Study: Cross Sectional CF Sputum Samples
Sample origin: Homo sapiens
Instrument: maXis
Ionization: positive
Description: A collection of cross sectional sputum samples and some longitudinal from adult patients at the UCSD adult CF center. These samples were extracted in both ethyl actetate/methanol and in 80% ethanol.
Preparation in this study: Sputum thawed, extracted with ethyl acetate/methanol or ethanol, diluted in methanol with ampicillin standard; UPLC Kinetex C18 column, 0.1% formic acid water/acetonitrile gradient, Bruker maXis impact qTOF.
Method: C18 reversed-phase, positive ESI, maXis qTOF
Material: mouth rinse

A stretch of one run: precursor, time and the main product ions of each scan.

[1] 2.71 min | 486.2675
(84.0863; 128)
(98.0605; 130)
(126.0551; 163)
(127.0512; 124)
(127.0880; 985)
(128.0909; 214)
(129.1017; 229)
(130.1040; 159)
(138.0539; 144)
(147.0742; 260)
(155.0821; 999)
(180.1106; 126)
(195.1086; 206)
(224.1438; 140)
(226.1183; 161)
(244.1272; 453)
(246.1385; 140)
(252.1324; 711)
(253.1393; 140)
(265.1678; 142)
(279.1168; 152)
(350.1954; 128)
(361.1744; 136)
(361.2084; 187)
(380.2281; 288)
(381.2372; 280)
(409.2302; 253)
(409.7387; 189)
(422.2074; 140)
(429.2539; 161)
(450.2035; 218)
(458.7342; 148)
(468.1935; 130)
(468.2263; 148)
(477.2846; 187)
(480.7837; 165)

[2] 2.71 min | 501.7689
(126.0563; 177)
(127.0872; 622)
(129.0982; 323)
(134.0999; 160)
(147.0777; 523)
(155.0823; 437)
(169.0593; 160)
(186.0895; 156)
(195.1104; 270)
(213.1241; 235)
(226.1166; 158)
(227.1009; 242)
(237.1324; 146)
(240.1376; 151)
(244.1297; 939)
(245.1361; 290)
(271.1491; 300)
(286.1517; 160)
(314.1682; 163)
(324.1778; 279)
(331.1855; 174)
(332.6813; 156)
(341.1786; 999)
(342.1845; 146)
(369.1936; 186)
(376.2127; 211)
(390.2135; 177)
(397.0840; 156)
(407.2254; 423)
(421.7051; 153)
(429.2292; 177)
(436.2218; 156)
(466.2474; 177)
(468.5662; 190)
(479.2652; 163)
(479.7207; 172)

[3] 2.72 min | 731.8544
(88.0641; 132)
(127.0887; 191)
(138.0594; 251)
(172.0691; 218)
(186.1008; 135)
(194.0786; 137)
(226.1156; 382)
(227.1187; 137)
(244.1323; 296)
(245.1289; 168)
(257.1239; 137)
(270.1172; 204)
(283.1533; 144)
(286.1549; 166)
(373.2186; 193)
(397.1811; 503)
(402.7151; 209)
(409.2494; 141)
(477.7587; 193)
(487.1682; 146)
(494.7484; 168)
(496.2575; 148)
(512.8543; 166)
(518.7551; 155)
(533.7534; 155)
(565.2794; 135)
(596.2916; 157)
(600.2933; 150)
(600.3289; 180)
(601.3154; 155)
(638.2764; 164)
(646.3209; 613)
(646.8242; 317)
(647.3311; 505)
(724.3516; 287)
(731.8530; 999)

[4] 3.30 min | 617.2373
(84.0443; 204)
(120.0824; 342)
(120.1049; 262)
(166.0865; 496)
(167.0943; 173)
(185.0853; 179)
(185.1658; 999)
(213.1564; 539)
(214.1620; 225)
(216.0995; 231)
(256.0955; 182)
(277.1188; 385)
(294.1417; 250)
(295.1458; 321)
(298.1142; 197)
(358.9262; 222)
(361.0043; 173)
(366.1441; 182)
(382.1427; 280)
(396.1127; 182)
(398.6660; 179)
(399.1782; 185)
(404.1143; 182)
(410.1267; 219)
(430.1874; 330)
(430.6965; 213)
(432.1196; 210)
(437.7259; 222)
(443.1326; 173)
(472.2366; 194)
(473.2464; 182)
(478.4153; 253)
(511.7117; 222)
(515.1666; 240)
(566.8262; 216)
(608.2391; 222)

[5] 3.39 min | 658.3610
(127.0878; 77)
(183.1486; 73)
(196.1170; 60)
(198.1263; 61)
(279.1324; 999)
(280.1353; 203)
(312.1630; 59)
(319.6817; 61)
(338.2098; 93)
(349.1986; 66)
(368.2099; 59)
(372.7274; 66)
(386.7293; 141)
(387.2310; 65)
(388.2486; 69)
(422.2381; 63)
(431.2166; 63)
(435.2529; 316)
(435.7595; 147)
(436.7534; 77)
(447.2118; 102)
(471.2680; 62)
(477.2682; 76)
(481.2886; 78)
(482.2785; 87)
(483.7843; 116)
(504.2798; 233)
(519.2981; 128)
(519.7984; 230)
(520.3073; 141)
(544.2715; 82)
(557.2923; 64)
(578.3341; 107)
(579.3627; 84)
(642.3392; 60)
(658.3582; 297)

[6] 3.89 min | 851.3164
(84.0426; 108)
(114.0931; 134)
(116.0635; 106)
(127.0857; 126)
(157.0947; 124)
(226.1197; 197)
(228.1299; 126)
(229.1541; 999)
(230.1569; 212)
(231.1635; 116)
(243.1041; 122)
(244.1248; 118)
(248.0854; 114)
(280.0878; 153)
(297.1679; 110)
(316.0916; 124)
(328.2153; 110)
(334.7005; 136)
(358.1250; 118)
(359.1262; 114)
(371.1675; 116)
(393.1408; 116)
(421.6850; 159)
(423.3071; 126)
(478.2071; 138)
(499.2874; 130)
(571.2986; 114)
(574.2959; 171)
(588.7435; 124)
(689.7538; 108)
(698.2799; 108)
(714.2709; 128)
(794.8793; 120)
(808.0098; 150)
(808.1498; 124)
(811.4761; 112)

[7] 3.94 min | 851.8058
(96.0461; 69)
(116.0688; 62)
(126.0547; 63)
(127.0857; 60)
(133.0868; 72)
(136.0778; 62)
(138.0632; 55)
(182.9524; 59)
(204.0852; 65)
(225.1314; 70)
(229.1058; 59)
(229.1538; 999)
(230.1588; 147)
(231.1570; 127)
(328.2187; 58)
(381.6692; 59)
(411.1572; 78)
(421.2320; 58)
(441.9579; 55)
(443.3004; 56)
(455.2668; 73)
(575.7354; 115)
(578.3044; 58)
(593.7225; 56)
(688.2094; 59)
(732.8306; 79)
(763.8804; 69)
(776.1650; 76)
(791.3691; 72)
(803.3242; 62)
(807.9930; 126)
(843.1511; 71)
(844.1613; 60)
(844.8606; 90)
(845.2073; 72)
(851.7971; 75)

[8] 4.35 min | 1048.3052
(96.9150; 168)
(136.0755; 133)
(138.0583; 133)
(204.0835; 140)
(208.0609; 130)
(226.1197; 143)
(235.1641; 184)
(267.1340; 125)
(279.1313; 999)
(279.2069; 127)
(280.1364; 433)
(283.1335; 145)
(307.2306; 125)
(365.1725; 181)
(389.2680; 153)
(415.0695; 150)
(483.2237; 168)
(483.2892; 125)
(514.2200; 153)
(544.2814; 143)
(570.3297; 125)
(632.3099; 133)
(697.8331; 150)
(731.2655; 153)
(738.3771; 143)
(835.4431; 181)
(836.4243; 176)
(843.9017; 130)
(872.1772; 171)
(883.9642; 138)
(893.4875; 135)
(969.0840; 173)
(992.9365; 130)
(998.2869; 130)
(1027.9489; 148)
(1046.7080; 148)

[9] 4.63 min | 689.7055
(86.0960; 217)
(101.0682; 231)
(146.0587; 211)
(179.1197; 194)
(187.1466; 170)
(215.1393; 999)
(216.1426; 197)
(217.1413; 248)
(229.0948; 207)
(251.1665; 204)
(305.1193; 217)
(349.1866; 173)
(355.7812; 194)
(357.1474; 187)
(387.9043; 214)
(419.2108; 204)
(428.2087; 190)
(443.4679; 228)
(446.9871; 173)
(456.2789; 173)
(457.2583; 204)
(463.2758; 184)
(485.3191; 184)
(486.2436; 184)
(488.9651; 194)
(496.2361; 197)
(505.0562; 184)
(515.2213; 173)
(550.7842; 217)
(552.3015; 235)
(568.2333; 173)
(572.2730; 217)
(582.2791; 200)
(582.3318; 207)
(585.3381; 367)
(686.0938; 228)

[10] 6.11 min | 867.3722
(437.1909; 55)
(453.1675; 999)
(454.1713; 307)
(455.1698; 166)

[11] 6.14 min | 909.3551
(86.0978; 48)
(119.0832; 79)
(135.0824; 44)
(220.2160; 43)
(323.9897; 48)
(339.7599; 55)
(416.2081; 40)
(437.0734; 45)
(437.1925; 999)
(438.1130; 40)
(438.1972; 421)
(439.2009; 54)
(442.2336; 43)
(472.1964; 42)
(489.2110; 49)
(491.1240; 46)
(495.1485; 319)
(496.1538; 99)
(497.1471; 105)
(499.1139; 41)
(499.1650; 92)
(508.1522; 41)

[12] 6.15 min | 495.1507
(80.9480; 71)
(89.0613; 68)
(109.1038; 67)
(120.0876; 90)
(121.0283; 70)
(129.0518; 60)
(135.0801; 76)
(139.0387; 61)
(147.0815; 47)
(159.0265; 72)
(175.9571; 68)
(181.1018; 61)
(186.9127; 58)
(230.9821; 55)
(239.0699; 54)
(250.8547; 56)
(253.0318; 80)
(274.0227; 50)
(277.0750; 56)
(304.1303; 45)
(329.2350; 58)
(332.9860; 54)
(338.1058; 71)
(349.9372; 80)
(394.3438; 58)
(397.1753; 107)
(399.8102; 47)
(415.2436; 56)
(423.7038; 50)
(435.2053; 118)
(437.1026; 52)
(437.1935; 999)
(438.1897; 162)
(438.2423; 55)
(440.2169; 46)
(442.9488; 67)

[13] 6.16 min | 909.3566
(120.0858; 58)
(129.0992; 55)
(140.0861; 69)
(297.1678; 60)
(304.1546; 49)
(305.0046; 49)
(305.1678; 86)
(418.4011; 74)
(422.7714; 49)
(424.9405; 93)
(431.9519; 54)
(437.1916; 999)
(437.6722; 53)
(438.1920; 215)
(439.1952; 66)
(443.1622; 48)
(457.7258; 59)
(459.7312; 47)
(491.4626; 54)
(492.1363; 77)
(495.1536; 175)
(496.1560; 63)
(497.1643; 46)
(499.1718; 85)
(584.2040; 47)
(615.9019; 49)
(706.3026; 48)
(708.5391; 47)
(714.7595; 50)
(738.0974; 51)
(763.2265; 46)
(817.1201; 53)
(828.3129; 63)
(868.3885; 58)
(875.4147; 55)
(875.4853; 46)

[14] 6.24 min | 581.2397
(129.1038; 94)
(166.0975; 107)
(167.1187; 118)
(177.0108; 86)
(203.0165; 141)
(226.9455; 128)
(233.1868; 94)
(234.1257; 118)
(242.1164; 107)
(276.9593; 109)
(276.9990; 113)
(291.9752; 92)
(303.1120; 118)
(304.1304; 92)
(307.8999; 126)
(318.0597; 99)
(337.0905; 86)
(357.8502; 103)
(360.0082; 86)
(384.8954; 145)
(410.9568; 94)
(414.8508; 118)
(416.7925; 90)
(419.9273; 99)
(420.9137; 120)
(421.0075; 97)
(428.2704; 105)
(437.1948; 999)
(437.2682; 113)
(438.0508; 92)
(438.1982; 399)
(439.2044; 134)
(440.9221; 99)
(444.8336; 88)
(457.2582; 105)
(566.2258; 103)

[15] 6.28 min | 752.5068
(54.9095; 95)
(162.0538; 92)
(170.0972; 69)
(176.0650; 61)
(230.0673; 60)
(240.2730; 68)
(244.0407; 64)
(269.7547; 109)
(303.1082; 84)
(305.0529; 72)
(310.8471; 101)
(337.1022; 220)
(338.0979; 68)
(338.3048; 191)
(383.0213; 64)
(388.9616; 82)
(416.2361; 78)
(437.1917; 999)
(437.2667; 89)
(438.1983; 303)
(438.9702; 92)
(439.0592; 61)
(439.1985; 143)
(443.8818; 79)
(456.8411; 85)
(457.2364; 68)
(465.8459; 61)
(475.0816; 74)
(500.8426; 92)
(516.1324; 74)
(532.1797; 77)
(557.8553; 67)
(570.9604; 62)
(620.2404; 68)
(688.0363; 72)
(733.9601; 65)

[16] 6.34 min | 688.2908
(118.9943; 79)
(119.0854; 112)
(132.9904; 85)
(139.1371; 71)
(193.1134; 72)
(239.1497; 80)
(272.2914; 110)
(273.1315; 72)
(274.0522; 87)
(274.0893; 69)
(276.0864; 68)
(276.1624; 92)
(303.1256; 78)
(310.9524; 67)
(335.0240; 57)
(342.9809; 71)
(396.9097; 103)
(398.0074; 71)
(414.3485; 61)
(415.8106; 60)
(420.9787; 67)
(437.1930; 999)
(438.1975; 186)
(439.1927; 128)
(440.2375; 69)
(440.9510; 65)
(464.8899; 64)
(484.3207; 87)
(491.1342; 67)
(501.1899; 58)
(511.0689; 58)
(532.9869; 74)
(569.0765; 68)
(583.1183; 69)
(618.1581; 58)
(647.9761; 80)

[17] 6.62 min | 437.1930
(110.0714; 83)
(119.0854; 64)
(120.0897; 111)
(134.0723; 94)
(141.0570; 93)
(174.0426; 61)
(175.0253; 51)
(179.0876; 70)
(185.0799; 88)
(199.1096; 41)
(209.0712; 51)
(233.1532; 51)
(244.8770; 36)
(261.1047; 43)
(268.1770; 63)
(280.1508; 59)
(285.0699; 39)
(294.7396; 124)
(303.1230; 268)
(304.1579; 71)
(305.1121; 50)
(306.0016; 98)
(317.1454; 66)
(319.2234; 51)
(323.1592; 78)
(329.1266; 114)
(335.1550; 90)
(353.1648; 87)
(357.1621; 44)
(361.2159; 86)
(384.4507; 57)
(394.1107; 39)
(405.1740; 49)
(414.0209; 93)
(421.3662; 87)
(437.1941; 999)

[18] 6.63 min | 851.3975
(184.0728; 109)
(437.1925; 999)
(438.1956; 241)
(439.2012; 62)

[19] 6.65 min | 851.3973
(102.0598; 45)
(110.0735; 49)
(129.0992; 48)
(135.0038; 49)
(136.0058; 61)
(184.0730; 216)
(258.8546; 46)
(260.9474; 59)
(262.1079; 55)
(281.1399; 79)
(331.0154; 55)
(357.2110; 46)
(366.3686; 63)
(368.9568; 46)
(404.8220; 46)
(428.2331; 48)
(430.9359; 49)
(435.1761; 53)
(436.2384; 47)
(437.1937; 999)
(438.1964; 236)
(438.5374; 75)
(439.2084; 104)
(440.2125; 66)
(487.8664; 48)
(490.1303; 50)
(531.9045; 54)
(558.0951; 47)
(616.2963; 53)
(667.2811; 48)
(672.6992; 50)
(677.0682; 56)
(723.9349; 59)
(750.2986; 46)
(814.2810; 51)
(848.6489; 50)

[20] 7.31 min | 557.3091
(61.9149; 122)
(116.9240; 148)
(121.8631; 104)
(132.1117; 179)
(134.9994; 104)
(158.1105; 132)
(162.0467; 199)
(191.9663; 122)
(200.1351; 109)
(221.0726; 184)
(225.0957; 158)
(226.9427; 158)
(231.1153; 173)
(245.0765; 132)
(261.2529; 119)
(274.9386; 140)
(277.2507; 129)
(279.1579; 999)
(279.1922; 132)
(279.2203; 153)
(280.0880; 129)
(280.1645; 119)
(281.1721; 233)
(281.3036; 111)
(282.1711; 109)
(283.2307; 264)
(301.1418; 807)
(302.1443; 336)
(303.1434; 153)
(303.7142; 124)
(369.2285; 104)
(394.1587; 104)
(402.8292; 140)
(404.9386; 122)
(417.3024; 106)
(420.1844; 124)

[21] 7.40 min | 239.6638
(93.0598; 318)
(108.0764; 318)
(110.0319; 259)
(114.9952; 333)
(128.0534; 323)
(129.0592; 408)
(132.0819; 318)
(137.0651; 268)
(137.1442; 323)
(140.0955; 313)
(151.0863; 283)
(165.1305; 224)
(167.1521; 219)
(182.0903; 259)
(183.1165; 239)
(186.0657; 298)
(194.0983; 283)
(196.1014; 412)
(196.1252; 338)
(201.9709; 278)
(203.1185; 293)
(203.2063; 283)
(204.1189; 805)
(205.0786; 388)
(208.1038; 239)
(218.1331; 999)
(220.1394; 303)
(236.1467; 348)

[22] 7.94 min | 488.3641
(89.0632; 389)
(115.9586; 263)
(135.0039; 567)
(151.0057; 197)
(155.8315; 239)
(162.0465; 249)
(177.0505; 253)
(179.0638; 211)
(199.9775; 202)
(203.1780; 164)
(210.2169; 113)
(225.0777; 159)
(244.8741; 277)
(250.9681; 178)
(253.1110; 145)
(256.7674; 234)
(266.1270; 230)
(269.1188; 263)
(285.2548; 122)
(292.1553; 253)
(294.9071; 211)
(306.1549; 272)
(330.0363; 220)
(357.2338; 249)
(391.1686; 183)
(392.4159; 141)
(426.2858; 324)
(432.3033; 169)
(433.0062; 220)
(449.8159; 188)
(485.8185; 188)
(486.3022; 216)
(488.3640; 999)

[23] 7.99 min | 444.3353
(128.9524; 137)
(153.0940; 149)
(168.0373; 142)
(191.1434; 165)
(215.1509; 116)
(231.0847; 102)
(234.9750; 94)
(239.1805; 104)
(249.1992; 102)
(261.1272; 80)
(283.1366; 146)
(301.1389; 102)
(307.1816; 87)
(315.0849; 139)
(335.0131; 149)
(362.2141; 64)
(363.2211; 104)
(382.2245; 57)
(384.2480; 158)
(389.1461; 109)
(442.0907; 76)
(444.3344; 999)

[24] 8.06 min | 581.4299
(135.0066; 143)
(143.0093; 59)
(150.0521; 86)
(159.1168; 76)
(174.0637; 64)
(176.0679; 102)
(177.0452; 82)
(194.9661; 86)
(206.8926; 65)
(208.0895; 62)
(210.7534; 77)
(215.1219; 85)
(221.1139; 59)
(225.0956; 76)
(233.0260; 91)
(240.0669; 62)
(242.1133; 62)
(258.8165; 59)
(269.9380; 89)
(301.1362; 127)
(301.1701; 105)
(302.1472; 71)
(302.2093; 999)
(303.2018; 76)
(303.2278; 92)
(304.2101; 89)
(320.1548; 59)
(320.2135; 76)
(333.2002; 103)
(397.1279; 67)
(401.2306; 68)
(404.8463; 59)
(442.7272; 68)
(446.8652; 89)
(501.3817; 99)
(502.3704; 62)

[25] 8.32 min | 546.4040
(147.0475; 281)
(173.1309; 231)
(177.1110; 381)
(185.0742; 350)
(216.9329; 144)
(219.0373; 150)
(255.0877; 325)
(265.9156; 262)
(299.1891; 256)
(301.1936; 381)
(317.1344; 337)
(321.2435; 300)
(329.1658; 437)
(337.0934; 343)
(341.1201; 287)
(349.1747; 393)
(371.1666; 256)
(372.1630; 200)
(402.2671; 381)
(413.9597; 281)
(429.2203; 293)
(453.3210; 331)
(475.0899; 456)
(485.2699; 287)
(489.2850; 356)
(503.2430; 225)
(507.4257; 175)
(537.4472; 169)
(540.6179; 175)
(543.5430; 181)
(546.4062; 999)

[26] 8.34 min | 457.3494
(119.0875; 86)
(125.9274; 101)
(162.0564; 73)
(174.1580; 114)
(176.0651; 110)
(184.8853; 67)
(188.9264; 69)
(203.0929; 86)
(206.9067; 93)
(209.1230; 82)
(216.1843; 89)
(229.1036; 47)
(251.9987; 61)
(261.1304; 75)
(283.0095; 116)
(288.2910; 84)
(293.1889; 65)
(312.9748; 88)
(321.1228; 88)
(324.3691; 76)
(349.1603; 75)
(353.2620; 82)
(371.2207; 73)
(399.1942; 63)
(431.4106; 123)
(443.1788; 76)
(455.1646; 104)
(457.3517; 999)

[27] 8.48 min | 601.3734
(83.0560; 135)
(107.0498; 137)
(149.0617; 94)
(157.9931; 102)
(161.0864; 89)
(163.1138; 174)
(164.0773; 100)
(164.1130; 126)
(184.0728; 100)
(193.0502; 85)
(205.1551; 96)
(210.8921; 83)
(213.0976; 116)
(219.1766; 186)
(246.1326; 74)
(251.0911; 87)
(267.1228; 999)
(268.1382; 107)
(299.2003; 111)
(323.1828; 801)
(323.2206; 90)
(323.9723; 94)
(324.1886; 198)
(379.2383; 90)
(399.2624; 105)
(415.1718; 268)
(420.2415; 105)
(433.1931; 174)
(448.3713; 103)
(456.3664; 87)
(464.1537; 109)
(471.2325; 212)
(471.2731; 94)
(472.2518; 148)
(527.3063; 174)
(528.3033; 137)

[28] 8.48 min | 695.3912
(134.9971; 94)
(184.0696; 109)
(211.0625; 116)
(254.8980; 78)
(261.9635; 85)
(266.9353; 129)
(283.0802; 114)
(301.9506; 76)
(302.8390; 102)
(303.1919; 104)
(311.2965; 87)
(321.9075; 71)
(325.2653; 78)
(332.7398; 65)
(337.1090; 69)
(339.9289; 107)
(366.9135; 71)
(367.2411; 82)
(405.1027; 76)
(413.2655; 67)
(419.2518; 71)
(431.9813; 98)
(432.9486; 80)
(443.0539; 76)
(455.1611; 73)
(483.0843; 89)
(498.7772; 93)
(500.4345; 80)
(504.9986; 85)
(578.1138; 76)
(578.5249; 71)
(631.3610; 89)
(686.1880; 67)
(692.3726; 69)
(692.4510; 65)
(695.3938; 999)

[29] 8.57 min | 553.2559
(107.9648; 29)
(119.0876; 32)
(120.0867; 42)
(133.0674; 37)
(135.0040; 35)
(135.0802; 31)
(195.9806; 50)
(201.0951; 29)
(212.9234; 45)
(217.1150; 32)
(236.9233; 30)
(240.8623; 40)
(262.9488; 34)
(263.1390; 33)
(285.1038; 32)
(299.3136; 35)
(300.8011; 38)
(326.2804; 33)
(343.0475; 30)
(353.2922; 39)
(358.0948; 33)
(361.2314; 28)
(369.1633; 32)
(381.1645; 42)
(385.4612; 29)
(403.1842; 33)
(415.1992; 31)
(419.1784; 153)
(419.2474; 30)
(420.1785; 29)
(420.7834; 31)
(421.2524; 40)
(428.2746; 39)
(535.3536; 30)
(550.6230; 35)
(553.2562; 999)

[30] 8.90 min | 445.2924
(80.0617; 68)
(87.9766; 66)
(104.0052; 66)
(125.1281; 60)
(137.0653; 63)
(159.0167; 62)
(162.9995; 56)
(171.0687; 94)
(179.1013; 112)
(195.1246; 103)
(211.1232; 85)
(221.0343; 84)
(235.2163; 71)
(239.1164; 62)
(270.7195; 59)
(277.1127; 101)
(278.1122; 65)
(297.1751; 85)
(300.8118; 84)
(319.1636; 78)
(331.2151; 69)
(333.1696; 175)
(333.2296; 100)
(334.1629; 76)
(348.1402; 60)
(353.1842; 87)
(360.2204; 66)
(374.1995; 78)
(388.2210; 97)
(389.1665; 72)
(389.2281; 351)
(390.2390; 72)
(405.1829; 71)
(443.2592; 71)
(443.3349; 112)
(445.2926; 999)
